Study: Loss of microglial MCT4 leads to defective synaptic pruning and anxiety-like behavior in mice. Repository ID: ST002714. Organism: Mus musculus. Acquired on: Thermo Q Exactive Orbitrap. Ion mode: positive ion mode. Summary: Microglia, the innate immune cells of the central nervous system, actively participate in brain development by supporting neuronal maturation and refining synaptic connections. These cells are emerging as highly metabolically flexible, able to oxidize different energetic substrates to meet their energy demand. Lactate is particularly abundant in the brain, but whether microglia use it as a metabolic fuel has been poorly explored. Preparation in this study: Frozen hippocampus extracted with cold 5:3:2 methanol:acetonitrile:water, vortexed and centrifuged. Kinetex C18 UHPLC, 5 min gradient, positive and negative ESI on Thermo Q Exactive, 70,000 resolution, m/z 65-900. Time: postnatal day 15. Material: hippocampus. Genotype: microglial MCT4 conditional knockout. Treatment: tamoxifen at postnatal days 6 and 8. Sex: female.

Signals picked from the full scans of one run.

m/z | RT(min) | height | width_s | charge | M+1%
159.102 | 0.04 | 3.1e4 | 5 | - | -
237.955 | 0.04 | 3.8e4 | 8 | - | -
112.956 | 0.04 | 3.4e4 | 12 | - | -
179.991 | 0.04 | 2.7e4 | 3 | - | -
118.050 | 0.04 | 2.5e4 | 3 | - | -
150.996 | 0.05 | 3.3e4 | 6 | - | -
404.816 | 0.05 | 3.0e4 | 2 | - | -
144.066 | 0.05 | 2.6e4 | 3 | - | -
143.963 | 0.05 | 2.4e4 | 2 | - | -
98.995 | 0.06 | 2.7e4 | 2 | - | -
171.138 | 0.08 | 2.9e4 | 11 | - | -
209.154 | 0.08 | 2.2e4 | 2 | - | -
273.955 | 0.09 | 4.3e4 | 2 | - | -
275.938 | 0.09 | 3.1e4 | 5 | - | -
153.011 | 0.09 | 2.7e4 | 3 | - | -
72.045 | 0.10 | 4.5e4 | 26 | - | -
173.079 | 0.10 | 3.8e4 | 8 | - | -
142.978 | 0.10 | 3.7e4 | 6 | - | -
98.071 | 0.10 | 3.6e4 | 1 | - | -
125.082 | 0.10 | 3.1e4 | 4 | - | -
167.020 | 0.10 | 3.0e4 | 2 | - | -
85.029 | 0.10 | 3.0e4 | 10 | - | -
199.001 | 0.10 | 2.8e4 | 2 | - | -
211.170 | 0.10 | 2.8e4 | 3 | - | -
302.897 | 0.10 | 2.7e4 | 4 | - | -
225.996 | 0.10 | 2.5e4 | 3 | - | -
132.987 | 0.11 | 3.9e4 | 5 | - | -
131.969 | 0.11 | 3.6e4 | 5 | - | -
122.019 | 0.11 | 3.3e4 | 21 | - | -
195.099 | 0.11 | 3.1e4 | 3 | - | -
174.999 | 0.11 | 3.0e4 | 5 | - | -
151.112 | 0.11 | 2.9e4 | 5 | - | -
138.986 | 0.11 | 2.8e4 | 6 | - | -
113.096 | 0.11 | 2.6e4 | 4 | - | -
90.009 | 0.11 | 1.5e5 | 4 | - | -
93.016 | 0.11 | 4.2e4 | 2 | - | -
212.001 | 0.11 | 3.2e4 | 3 | - | -
226.016 | 0.11 | 3.1e4 | 3 | - | -
269.248 | 0.11 | 2.7e4 | 6 | - | -
264.873 | 0.11 | 2.5e4 | 2 | - | -
372.882 | 0.12 | 3.8e4 | 14 | - | -
197.118 | 0.12 | 3.1e4 | 3 | - | -
318.887 | 0.12 | 2.7e4 | 2 | - | -
109.065 | 0.12 | 2.7e4 | 1 | - | -
112.520 | 0.13 | 3.7e4 | 9 | - | -
159.102 | 0.14 | 3.3e4 | 2 | - | -
339.860 | 0.14 | 3.1e4 | 4 | - | -
153.128 | 0.14 | 2.9e4 | 5 | - | -
119.086 | 0.14 | 2.4e4 | 3 | - | -
111.541 | 0.15 | 1.6e5 | 20 | - | -
111.023 | 0.15 | 4.5e4 | 3 | - | -
371.036 | 0.15 | 4.0e4 | 27 | - | -
168.010 | 0.15 | 3.1e4 | 8 | - | -
300.921 | 0.15 | 3.0e4 | 3 | - | -
225.132 | 0.15 | 2.8e4 | 4 | - | -
111.055 | 0.15 | 2.7e4 | 5 | - | -
132.066 | 0.15 | 2.7e4 | 3 | - | -
141.051 | 0.15 | 2.5e4 | 3 | - | -
113.960 | 0.15 | 1.2e5 | 9 | - | -
90.009 | 0.16 | 1.5e5 | 4 | - | -
240.032 | 0.16 | 2.5e4 | 2 | - | -
103.956 | 0.16 | 2.4e4 | 3 | - | -
104.107 | 0.16 | 4.2e4 | 7 | - | -
105.520 | 0.16 | 4.0e4 | 4 | - | -
94.547 | 0.16 | 3.4e4 | 5 | - | -
124.051 | 0.16 | 2.4e4 | 2 | - | -
128.971 | 0.17 | 3.0e4 | 4 | - | -
131.979 | 0.17 | 2.8e4 | 2 | - | -
165.091 | 0.17 | 2.8e4 | 6 | - | -
157.123 | 0.18 | 3.9e4 | 27 | - | -
119.001 | 0.18 | 3.7e4 | 14 | - | -
100.030 | 0.18 | 3.7e4 | 5 | - | -
106.992 | 0.18 | 2.4e4 | 3 | - | -
183.985 | 0.19 | 9.7e4 | 6 | - | -
132.987 | 0.19 | 2.8e4 | 4 | - | -
125.003 | 0.19 | 2.6e4 | 9 | - | -
111.023 | 0.20 | 4.5e4 | 3 | - | -
129.053 | 0.20 | 2.4e4 | 5 | - | -
113.007 | 0.20 | 4.1e4 | 11 | - | -
169.009 | 0.20 | 3.0e4 | 3 | - | -
125.972 | 0.20 | 2.8e4 | 5 | - | -
227.164 | 0.20 | 2.7e4 | 2 | - | -
131.082 | 0.21 | 3.2e4 | 5 | - | -
181.015 | 0.22 | 3.4e4 | 15 | - | -
318.887 | 0.22 | 3.4e4 | 2 | - | -
90.009 | 0.23 | 1.8e5 | 8 | - | -
88.525 | 0.23 | 4.0e4 | 11 | - | -
78.500 | 0.23 | 3.2e4 | 2 | - | -
110.024 | 0.23 | 1.2e5 | 6 | - | -
327.881 | 0.23 | 4.6e4 | 16 | - | -
212.945 | 0.23 | 4.2e4 | 25 | - | -
143.011 | 0.23 | 3.8e4 | 29 | - | -
129.959 | 0.23 | 3.3e4 | 9 | - | -
195.122 | 0.23 | 3.3e4 | 10 | - | -
167.020 | 0.23 | 3.2e4 | 3 | - | -
167.006 | 0.23 | 3.2e4 | 11 | - | -
401.874 | 0.23 | 3.1e4 | 3 | - | -
300.920 | 0.23 | 3.0e4 | 2 | - | -
330.916 | 0.23 | 2.4e4 | 3 | - | -
138.055 | 0.23 | 2.3e4 | 2 | - | -
188.458 | 0.23 | 2.3e4 | 2 | - | -
154.996 | 0.24 | 1.2e5 | 5 | - | -
318.908 | 0.24 | 4.7e4 | 28 | - | -
182.962 | 0.24 | 3.8e4 | 24 | - | -
404.816 | 0.24 | 3.7e4 | 13 | - | -
189.980 | 0.24 | 3.7e4 | 15 | - | -
245.945 | 0.24 | 3.6e4 | 9 | - | -
153.011 | 0.24 | 3.3e4 | 4 | - | -
141.051 | 0.24 | 3.3e4 | 2 | - | -
246.862 | 0.24 | 2.9e4 | 5 | - | -
172.997 | 0.24 | 2.8e4 | 3 | - | -
353.834 | 0.24 | 2.8e4 | 3 | - | -
142.991 | 0.24 | 2.6e4 | 3 | - | -
302.897 | 0.24 | 2.5e4 | 5 | - | -
115.968 | 0.24 | 4.7e4 | 30 | - | -
174.977 | 0.24 | 3.3e4 | 9 | - | -
132.066 | 0.24 | 3.2e4 | 4 | - | -
124.087 | 0.24 | 2.9e4 | 3 | - | -
126.028 | 0.24 | 2.9e4 | 6 | - | -
151.112 | 0.24 | 2.8e4 | 3 | - | -
77.001 | 0.25 | 3.7e4 | 5 | - | -
315.942 | 0.25 | 3.6e4 | 10 | - | -
209.079 | 0.25 | 3.1e4 | 3 | - | -
234.170 | 0.25 | 2.6e4 | 2 | - | -
82.019 | 0.26 | 2.9e4 | 4 | - | -
111.023 | 0.27 | 5.2e4 | 2 | - | -
79.498 | 0.27 | 2.7e4 | 4 | - | -
131.082 | 0.27 | 2.4e4 | 2 | - | -
105.520 | 0.27 | 3.6e4 | 2 | - | -
185.154 | 0.27 | 3.1e4 | 4 | - | -
94.521 | 0.27 | 2.4e4 | 3 | - | -
226.016 | 0.29 | 3.2e4 | 9 | - | -
144.066 | 0.29 | 2.3e4 | 9 | - | -
112.520 | 0.29 | 3.8e4 | 2 | - | -
122.097 | 0.29 | 3.4e4 | 15 | - | -
101.509 | 0.30 | 4.1e4 | 9 | - | -
153.033 | 0.30 | 3.0e4 | 7 | - | -
348.070 | 0.30 | 2.9e4 | 12 | - | -
128.971 | 0.30 | 2.5e4 | 2 | - | -
107.529 | 0.31 | 4.4e4 | 21 | - | -
141.965 | 0.31 | 4.0e4 | 6 | - | -
109.065 | 0.31 | 3.6e4 | 11 | - | -
235.960 | 0.31 | 3.1e4 | 5 | - | -
259.894 | 0.31 | 3.0e4 | 5 | - | -
98.060 | 0.31 | 2.8e4 | 5 | - | -
136.112 | 0.31 | 2.5e4 | 3 | - | -
187.960 | 0.31 | 2.5e4 | 2 | - | -
145.086 | 0.31 | 3.2e4 | 7 | - | -
171.138 | 0.31 | 2.8e4 | 3 | - | -
133.975 | 0.32 | 6.3e4 | 10 | - | -
151.076 | 0.32 | 3.6e4 | 17 | - | -
234.928 | 0.32 | 3.4e4 | 10 | - | -
241.180 | 0.32 | 3.0e4 | 4 | - | -
168.010 | 0.32 | 2.7e4 | 3 | - | -
158.154 | 0.32 | 2.5e4 | 3 | - | -
303.884 | 0.32 | 3.9e4 | 16 | - | -
153.011 | 0.32 | 2.8e4 | 3 | - | -
133.927 | 0.32 | 2.8e4 | 3 | - | -
141.953 | 0.33 | 4.8e4 | 19 | - | -
237.955 | 0.33 | 4.2e4 | 16 | - | -
159.102 | 0.33 | 3.6e4 | 8 | - | -
183.985 | 0.33 | 1.1e5 | 4 | - | -
113.007 | 0.33 | 4.4e4 | 11 | - | -
187.127 | 0.33 | 4.0e4 | 18 | - | -
165.091 | 0.33 | 3.5e4 | 5 | - | -
98.509 | 0.34 | 1.2e5 | 2 | - | -
107.086 | 0.34 | 2.6e4 | 3 | - | -
186.930 | 0.35 | 3.2e4 | 2 | - | -
90.008 | 0.35 | 1.7e5 | 1 | - | -
350.893 | 0.35 | 4.2e4 | 15 | - | -
132.066 | 0.35 | 3.7e4 | 10 | - | -
141.965 | 0.36 | 3.7e4 | 4 | - | -
234.170 | 0.36 | 3.3e4 | 6 | - | -
136.076 | 0.36 | 3.2e4 | 9 | - | -
209.154 | 0.36 | 3.1e4 | 4 | - | -
125.964 | 0.36 | 3.1e4 | 4 | - | -
274.901 | 0.36 | 3.0e4 | 4 | - | -
263.900 | 0.36 | 2.8e4 | 7 | - | -
158.081 | 0.36 | 2.4e4 | 5 | - | -
100.024 | 0.36 | 3.5e4 | 3 | - | -
106.992 | 0.36 | 2.7e4 | 3 | - | -
131.979 | 0.37 | 3.8e4 | 3 | - | -
372.882 | 0.37 | 3.5e4 | 8 | - | -
186.987 | 0.37 | 3.3e4 | 5 | - | -
187.134 | 0.37 | 3.0e4 | 4 | - | -
125.083 | 0.37 | 2.9e4 | 3 | - | -
124.087 | 0.37 | 2.8e4 | 2 | - | -
342.903 | 0.37 | 3.1e4 | 3 | - | -
135.970 | 0.37 | 3.1e4 | 6 | - | -
98.518 | 0.37 | 3.1e4 | 2 | - | -
100.967 | 0.38 | 4.1e4 | 23 | - | -
195.099 | 0.38 | 4.0e4 | 7 | - | -
199.001 | 0.38 | 3.8e4 | 14 | - | -
132.987 | 0.38 | 3.6e4 | 9 | - | -
359.819 | 0.38 | 3.3e4 | 5 | - | -
167.006 | 0.38 | 3.3e4 | 9 | - | -
77.001 | 0.38 | 2.9e4 | 5 | - | -
98.995 | 0.38 | 2.6e4 | 3 | - | -
129.959 | 0.39 | 2.8e4 | 4 | - | -
131.969 | 0.39 | 3.9e4 | 11 | - | -
339.861 | 0.40 | 4.0e4 | 21 | - | -
153.128 | 0.40 | 3.3e4 | 18 | - | -
264.873 | 0.40 | 2.9e4 | 4 | - | -
209.079 | 0.40 | 2.7e4 | 2 | - | -
90.009 | 0.40 | 1.7e5 | 8 | - | -
122.097 | 0.40 | 3.6e4 | 6 | - | -
151.112 | 0.40 | 3.6e4 | 3 | - | -
111.055 | 0.40 | 3.5e4 | 13 | - | -
113.960 | 0.41 | 1.2e5 | 7 | - | -
133.975 | 0.41 | 6.5e4 | 5 | - | -
119.001 | 0.41 | 3.9e4 | 7 | - | -
119.026 | 0.41 | 3.7e4 | 8 | - | -
197.117 | 0.41 | 3.2e4 | 3 | - | -
174.999 | 0.41 | 4.2e4 | 8 | - | -
273.955 | 0.41 | 3.9e4 | 18 | - | -
275.938 | 0.41 | 3.6e4 | 9 | - | -
168.010 | 0.41 | 3.6e4 | 6 | - | -
173.079 | 0.41 | 3.1e4 | 6 | - | -
112.956 | 0.41 | 3.0e4 | 4 | - | -
226.016 | 0.42 | 4.1e4 | 5 | - | -
214.918 | 0.42 | 3.8e4 | 10 | - | -
111.081 | 0.42 | 3.7e4 | 21 | - | -
130.492 | 0.42 | 3.6e4 | 3 | - | -
211.968 | 0.42 | 3.3e4 | 13 | - | -
128.971 | 0.42 | 3.2e4 | 2 | - | -
110.017 | 0.43 | 1.2e5 | 10 | - | -
113.036 | 0.43 | 3.9e4 | 4 | - | -
98.071 | 0.43 | 3.8e4 | 4 | - | -
113.096 | 0.43 | 3.0e4 | 5 | - | -
162.034 | 0.43 | 2.5e4 | 4 | - | -
185.154 | 0.43 | 3.5e4 | 6 | - | -
124.051 | 0.43 | 2.7e4 | 6 | - | -
98.961 | 0.44 | 2.7e4 | 3 | - | -
144.066 | 0.44 | 2.6e4 | 2 | - | -
111.541 | 0.44 | 1.6e5 | 13 | - | -
200.991 | 0.44 | 4.5e4 | 29 | - | -
195.122 | 0.44 | 3.0e4 | 8 | - | -
122.019 | 0.44 | 2.6e4 | 2 | - | -
113.960 | 0.45 | 1.2e5 | 9 | - | -
110.016 | 0.45 | 1.2e5 | 11 | - | -
186.987 | 0.45 | 3.9e4 | 9 | - | -
259.894 | 0.45 | 3.1e4 | 2 | - | -
136.076 | 0.45 | 2.9e4 | 6 | - | -
350.892 | 0.45 | 4.2e4 | 6 | - | -
159.966 | 0.47 | 7.3e4 | 2 | - | -
115.029 | 0.47 | 3.2e4 | 3 | - | -
151.076 | 0.47 | 3.2e4 | 7 | - | -
88.525 | 0.47 | 3.7e4 | 13 | - | -
111.023 | 0.48 | 7.1e4 | 4 | - | -
269.284 | 0.48 | 4.4e4 | 28 | - | -
401.874 | 0.48 | 4.2e4 | 17 | - | -
172.153 | 0.48 | 3.8e4 | 8 | - | -
112.520 | 0.48 | 3.7e4 | 10 | - | -
100.024 | 0.48 | 3.7e4 | 5 | - | -
273.955 | 0.48 | 3.6e4 | 6 | - | -
82.019 | 0.48 | 3.6e4 | 4 | - | -
315.942 | 0.48 | 3.5e4 | 4 | - | -
132.066 | 0.48 | 3.1e4 | 5 | - | -
199.001 | 0.48 | 2.9e4 | 3 | - | -
136.112 | 0.48 | 2.9e4 | 8 | - | -
110.027 | 0.48 | 2.5e4 | 7 | - | -
89.071 | 0.48 | 2.5e4 | 2 | - | -
263.899 | 0.48 | 3.2e4 | 2 | - | -
240.032 | 0.48 | 3.2e4 | 3 | - | -
173.030 | 0.48 | 3.0e4 | 9 | - | -
151.983 | 0.49 | 3.6e4 | 3 | - | -
197.154 | 0.49 | 3.4e4 | 8 | - | -
264.873 | 0.49 | 3.3e4 | 3 | - | -
140.952 | 0.50 | 2.2e4 | 2 | - | -
174.999 | 0.51 | 4.0e4 | 3 | - | -
234.170 | 0.51 | 3.1e4 | 3 | - | -
123.965 | 0.51 | 3.9e4 | 14 | - | -
143.963 | 0.52 | 2.8e4 | 1 | - | -
129.959 | 0.52 | 2.7e4 | 4 | - | -
105.520 | 0.52 | 4.0e4 | 15 | - | -
104.532 | 0.52 | 3.3e4 | 3 | - | -
211.132 | 0.52 | 3.2e4 | 12 | - | -
98.071 | 0.52 | 3.0e4 | 4 | - | -
183.986 | 0.53 | 1.3e5 | 6 | - | -
182.979 | 0.53 | 8.2e4 | 8 | - | -
113.969 | 0.53 | 7.6e4 | 2 | - | -
316.915 | 0.53 | 4.2e4 | 17 | - | -
153.033 | 0.53 | 3.8e4 | 3 | - | -
124.051 | 0.53 | 3.5e4 | 3 | - | -
162.034 | 0.53 | 3.1e4 | 4 | - | -
122.097 | 0.53 | 3.0e4 | 2 | - | -
103.956 | 0.53 | 2.8e4 | 3 | - | -
187.960 | 0.53 | 2.8e4 | 7 | - | -
269.248 | 0.53 | 2.7e4 | 7 | - | -
140.952 | 0.55 | 3.2e4 | 2 | - | -
203.223 | 0.56 | 3.5e5 | 2 | - | -
90.008 | 0.56 | 2.0e5 | 3 | - | -
226.016 | 0.56 | 4.2e4 | 5 | - | -
77.001 | 0.56 | 3.8e4 | 10 | - | -
275.938 | 0.56 | 3.6e4 | 2 | - | -
181.015 | 0.56 | 3.2e4 | 5 | - | -
115.964 | 0.56 | 3.3e5 | 5 | - | -
112.967 | 0.56 | 3.0e5 | 4 | - | -
153.994 | 0.56 | 2.3e5 | 4 | - | -
158.973 | 0.56 | 1.1e5 | 4 | - | -
113.017 | 0.56 | 9.0e4 | 4 | - | -
141.953 | 0.56 | 5.4e4 | 2 | - | -
183.982 | 0.56 | 4.9e4 | 29 | - | -
125.973 | 0.56 | 3.6e4 | 2 | - | -
140.992 | 0.56 | 3.4e4 | 2 | - | -
208.087 | 0.57 | 4.4e5 | 2 | - | -
109.522 | 0.57 | 4.2e5 | 4 | - | -
112.112 | 0.57 | 1.9e5 | 2 | - | -
210.085 | 0.57 | 1.7e5 | 2 | - | -
160.181 | 0.57 | 1.1e5 | 2 | - | -
65.073 | 0.57 | 1.0e5 | 2 | - | -
147.163 | 0.57 | 9.4e4 | 2 | - | -
154.486 | 0.57 | 7.2e4 | 2 | - | -
288.891 | 0.57 | 5.7e4 | 3 | - | -
327.881 | 0.57 | 5.0e4 | 8 | - | -
91.505 | 0.57 | 4.6e4 | 4 | - | -
113.007 | 0.57 | 4.4e4 | 3 | - | -
142.991 | 0.57 | 4.0e4 | 4 | - | -
185.154 | 0.57 | 3.4e4 | 4 | - | -
264.873 | 0.57 | 3.0e4 | 2 | - | -
202.228 | 0.57 | 1.5e5 | 2 | - | -
73.586 | 0.57 | 1.2e5 | 1 | - | -
133.975 | 0.57 | 1.0e5 | 9 | - | -
141.965 | 0.57 | 4.7e4 | 11 | - | -
125.964 | 0.57 | 4.2e4 | 9 | - | -
171.138 | 0.57 | 3.6e4 | 11 | - | -
209.154 | 0.57 | 3.3e4 | 7 | - | -
153.011 | 0.57 | 2.9e4 | 6 | - | -
73.532 | 0.58 | 4.4e5 | 1 | - | -
154.984 | 0.58 | 1.5e5 | 5 | - | -
201.991 | 0.58 | 7.2e4 | 2 | - | -
141.953 | 0.58 | 5.6e4 | 16 | - | -
131.970 | 0.58 | 4.6e4 | 6 | - | -
90.009 | 0.58 | 2.5e5 | 3 | - | -
101.025 | 0.59 | 4.3e5 | 2 | - | -
74.032 | 0.59 | 3.0e5 | 2 | - | -
165.051 | 0.59 | 2.3e5 | 2 | - | -
282.899 | 0.59 | 1.3e5 | 2 | - | -
244.947 | 0.59 | 1.3e5 | 2 | - | -
180.062 | 0.59 | 1.0e5 | 2 | - | -
192.976 | 0.59 | 7.6e4 | 3 | - | -
199.001 | 0.59 | 3.8e4 | 3 | - | -
118.035 | 0.60 | 5.6e5 | 2 | - | -
169.046 | 0.60 | 4.6e5 | 2 | - | -
192.062 | 0.60 | 4.5e5 | 2 | - | -
265.016 | 0.60 | 4.3e5 | 1 | 1 | 25
146.030 | 0.60 | 3.9e5 | 2 | - | -
74.531 | 0.60 | 3.7e5 | 2 | - | -
203.007 | 0.60 | 3.6e5 | 2 | - | -
241.999 | 0.60 | 3.6e5 | 2 | 1 | 25
95.546 | 0.60 | 3.5e5 | 2 | - | -
114.558 | 0.60 | 2.7e5 | 2 | - | -
103.050 | 0.60 | 2.6e5 | 2 | - | -
207.986 | 0.60 | 2.6e5 | 2 | - | -
111.010 | 0.60 | 2.5e5 | 2 | - | -
142.052 | 0.60 | 2.3e5 | 2 | - | -
273.949 | 0.60 | 2.2e5 | 2 | - | -
239.967 | 0.60 | 1.9e5 | 2 | - | -
149.598 | 0.60 | 1.9e5 | 2 | - | -
272.943 | 0.60 | 1.6e5 | 3 | - | -
105.003 | 0.60 | 1.6e5 | 2 | - | -
204.957 | 0.60 | 1.4e5 | 3 | - | -
120.033 | 0.60 | 1.4e5 | 2 | - | -
323.926 | 0.60 | 1.4e5 | 2 | - | -
257.977 | 0.60 | 1.2e5 | 2 | - | -
179.991 | 0.60 | 1.1e5 | 2 | - | -
142.035 | 0.60 | 1.1e5 | 1 | - | -
177.996 | 0.60 | 1.1e5 | 2 | - | -
126.595 | 0.60 | 1.0e5 | 2 | - | -
119.036 | 0.60 | 1.0e5 | 2 | - | -
86.993 | 0.60 | 9.4e4 | 1 | - | -
157.046 | 0.60 | 8.0e4 | 1 | - | -
171.044 | 0.60 | 7.2e4 | 1 | - | -
122.520 | 0.60 | 6.4e4 | 2 | - | -
225.996 | 0.60 | 6.3e4 | 1 | - | -
155.502 | 0.60 | 6.3e4 | 1 | - | -
232.923 | 0.60 | 4.9e4 | 1 | - | -
91.543 | 0.60 | 4.3e5 | 2 | - | -
109.076 | 0.60 | 2.0e5 | 2 | - | -
280.993 | 0.60 | 1.3e5 | 2 | - | -
149.953 | 0.60 | 9.2e4 | 2 | - | -
71.530 | 0.60 | 9.2e4 | 1 | - | -
139.098 | 0.60 | 7.2e4 | 2 | - | -
215.994 | 0.60 | 7.0e4 | 1 | - | -
143.959 | 0.60 | 6.9e4 | 4 | - | -
148.028 | 0.60 | 6.1e4 | 2 | - | -
106.038 | 0.60 | 5.4e4 | 1 | - | -
190.979 | 0.61 | 1.3e5 | 3 | - | -
174.160 | 0.61 | 8.4e4 | 1 | - | -
167.964 | 0.61 | 5.5e4 | 2 | - | -
133.097 | 0.61 | 4.5e5 | 1 | - | -
247.038 | 0.61 | 4.3e5 | 1 | - | -
116.071 | 0.61 | 2.9e5 | 2 | - | -
298.097 | 0.61 | 2.9e5 | 3 | - | -
129.102 | 0.61 | 2.8e5 | 2 | - | -
198.088 | 0.61 | 2.3e5 | 2 | - | -
241.130 | 0.61 | 2.2e5 | 2 | - | -
144.102 | 0.61 | 1.9e5 | 2 | - | -
121.069 | 0.62 | 5.3e5 | 2 | - | -
112.555 | 0.62 | 5.0e5 | 2 | - | -
